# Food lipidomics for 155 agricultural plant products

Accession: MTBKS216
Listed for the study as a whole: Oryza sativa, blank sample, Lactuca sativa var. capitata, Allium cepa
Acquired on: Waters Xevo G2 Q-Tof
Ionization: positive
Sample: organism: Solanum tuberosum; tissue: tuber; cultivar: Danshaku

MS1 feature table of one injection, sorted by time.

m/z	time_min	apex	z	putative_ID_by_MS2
365.106	0.23	3.2e3	-
560.396	0.24	4.7e3	1
852.511	0.26	7.3e4	1
868.506	0.26	2.0e4	1
398.342	0.26	1.2e4	-
265.155	0.26	2.4e3	-
855.520	0.26	2.3e3	-
453.737	0.26	1.7e3	2
706.457	0.26	9.4e2	1
291.048	0.27	2.9e3	-
445.744	0.27	2.2e3	1
138.056	0.27	1.8e3	-
223.053	0.27	1.3e3	-
205.097	0.27	1.1e3	1
381.081	0.28	2.9e3	-
188.071	0.28	2.7e3	1
275.075	0.28	2.4e3	-
166.087	0.28	1.9e3	-
132.103	0.28	1.2e3	-
118.087	0.28	8.5e2	-
223.061	0.29	1.2e3	1
130.050	0.29	1.1e3	-
400.348	0.30	1.1e3	-
175.121	0.30	1.0e3	-
249.207	0.62	1.2e3	-
197.001	0.65	9.2e2	-
147.933	0.78	1.0e3	-
197.002	0.80	8.7e2	-
288.293	0.81	1.1e3	-
288.288	0.85	1.1e3	-
221.119	1.01	1.1e3	-
197.001	1.06	9.0e2	-
188.957	1.17	8.8e2	-
277.213	1.17	8.9e2	-
147.932	1.19	9.3e2	-
277.218	1.20	1.1e3	-
190.960	1.21	8.7e2	-
277.212	1.23	8.6e2	-
279.159	1.28	1.3e3	1
171.147	1.29	8.8e2	-
149.930	1.30	8.7e2	-
518.319	1.31	1.7e3	1
149.023	1.32	3.6e3	-
518.323	1.32	1.3e3	1
205.087	1.33	1.5e3	-
188.957	1.39	8.9e2	-
170.130	1.46	8.5e2	-
188.955	1.46	8.9e2	-
279.231	1.49	1.5e3	-
295.227	1.51	1.7e3	-
277.216	1.52	2.8e3	-
171.150	1.53	8.4e2	-
188.958	1.55	9.2e2	-
149.934	1.56	9.4e2	-
520.339	1.60	4.1e3	1
147.932	1.63	9.0e2	-
520.344	1.78	1.0e3	-
547.360	1.81	1.1e3	-
518.337	1.81	1.6e3	-
504.324	1.81	1.0e4	1
487.296	1.81	6.3e3	1
545.352	1.81	1.7e3	-
546.374	1.81	1.1e3	-
532.355	1.82	1.3e3	1
149.931	1.84	1.0e3	-
147.931	1.89	1.1e3	-
496.341	1.90	2.4e3	-
190.959	1.91	8.8e2	-
188.957	1.92	9.7e2	-
496.343	1.95	1.8e3	-
354.273	1.98	1.3e3	-
375.253	1.99	1.7e3	-
243.214	1.99	8.4e2	-
353.269	2.00	6.7e3	-
261.222	2.00	2.9e3	1
370.297	2.00	1.1e3	1
149.932	2.01	1.0e3	-
261.211	2.02	9.0e2	-
147.932	2.06	9.2e2	-
188.958	2.09	1.1e3	-
171.149	2.17	8.8e2	-
566.380	2.18	1.7e5	1
588.363	2.19	1.1e3	1
184.075	2.20	9.4e2	-
337.272	2.27	1.7e3	-
430.391	2.27	1.4e3	-
263.238	2.28	4.5e3	-
337.276	2.28	2.4e3	1
377.269	2.28	2.2e3	1
315.253	2.30	3.4e4	1	C18H35O4+
301.238	2.30	3.3e3	1
355.285	2.30	3.2e3	1
259.192	2.30	3.1e3	-
372.315	2.30	9.4e2	-
241.181	2.31	2.4e3	1
337.233	2.31	8.6e2	-
188.958	2.37	1.0e3	-
256.265	2.38	1.6e3	-
147.932	2.39	9.1e2	-
580.391	2.40	9.8e2	1
524.372	2.40	1.3e3	-
600.422	2.48	1.7e3	-
313.273	2.49	1.5e3	-
331.284	2.49	1.7e3	1
353.266	2.50	1.6e3	1
282.280	2.51	1.9e3	-
190.958	2.54	9.0e2	-
566.375	2.57	1.6e3	-
566.384	2.60	1.4e3	-
147.931	2.62	9.0e2	-
149.931	2.64	1.0e3	-
328.322	2.67	9.4e2	1
188.960	2.67	9.2e2	-
147.933	2.68	9.1e2	-
566.376	2.70	1.2e3	-
228.198	2.71	3.1e3	-
566.382	2.73	9.1e2	-
328.324	2.76	1.1e3	-
190.959	2.76	9.0e2	-
188.959	2.82	8.9e2	-
171.150	2.83	8.8e2	-
228.197	2.85	3.3e3	-
445.389	2.85	8.8e2	1
284.295	2.86	2.9e3	-
147.932	2.87	8.5e2	-
149.933	2.90	1.0e3	-
310.309	2.94	1.3e3	-
188.961	2.99	8.5e2	-
170.130	3.03	9.1e2	-
413.263	3.07	1.5e3	-
393.297	3.07	1.0e3	-
585.426	3.07	9.1e2	-
251.128	3.09	8.7e2	1
391.284	3.13	2.3e4	1
149.024	3.13	7.2e3	1
167.034	3.13	4.6e3	1
279.159	3.13	4.0e3	1
436.343	3.13	1.6e3	1
413.269	3.13	1.5e3	-
209.082	3.14	1.8e3	-
395.367	3.16	1.1e4	1
592.456	3.16	7.5e3	1
597.415	3.16	4.2e3	-
597.410	3.18	2.8e3	-
1171.840	3.18	1.5e3	1
371.316	3.19	2.7e3	1
598.415	3.20	1.3e3	-
147.933	3.23	9.0e2	-
190.957	3.29	1.0e3	-
597.415	3.29	2.0e3	-
592.460	3.29	1.4e3	1
395.368	3.30	1.9e3	-
338.341	3.34	3.2e4	1	C22H44NO+
594.474	3.39	4.2e3	1
599.432	3.39	2.6e3	-
858.535	3.39	2.5e3	1
398.384	3.39	1.7e3	1
397.383	3.39	7.4e3	1
874.548	3.39	2.2e3	1
597.488	3.39	1.4e3	1
597.495	3.41	1.1e3	-
419.317	3.45	1.9e3	1
568.426	3.48	2.7e3	-
569.438	3.48	1.2e3	-
147.932	3.48	9.0e2	-
855.522	3.51	9.6e2	-
954.619	3.52	2.4e4	1
959.576	3.52	6.0e3	1
613.486	3.52	1.1e3	-
850.546	3.53	1.4e4	1
833.521	3.53	1.4e4	1
573.489	3.53	1.3e4	1
1118.687	3.55	3.8e3	-
1123.644	3.55	9.3e2	-
599.511	3.58	9.4e2	-
859.531	3.58	1.1e3	-
338.337	3.59	1.1e3	-
778.540	3.62	5.1e4	1	PC 36:6, C44H76NO8P [M+H]+
736.494	3.62	7.5e3	1
700.538	3.62	1.1e3	1
573.498	3.63	1.1e3	-
728.525	3.64	3.3e3	1
740.524	3.64	1.8e3	-
726.509	3.68	1.7e3	-
338.342	3.68	9.2e2	-
956.635	3.69	7.5e4	1
835.536	3.69	2.2e4	-
852.562	3.69	2.1e4	1
575.505	3.69	1.9e4	1
962.591	3.69	2.6e3	-
766.540	3.69	2.1e3	1
1120.704	3.73	6.4e3	1
754.540	3.73	5.1e3	-
340.358	3.73	1.3e3	-
714.552	3.78	4.7e4	1
792.564	3.78	3.4e4	1
698.550	3.78	2.7e3	-
806.574	3.78	1.7e3	1
797.522	3.78	1.2e3	-
780.555	3.81	2.9e5	1	C44H78NO8P [M+H]+
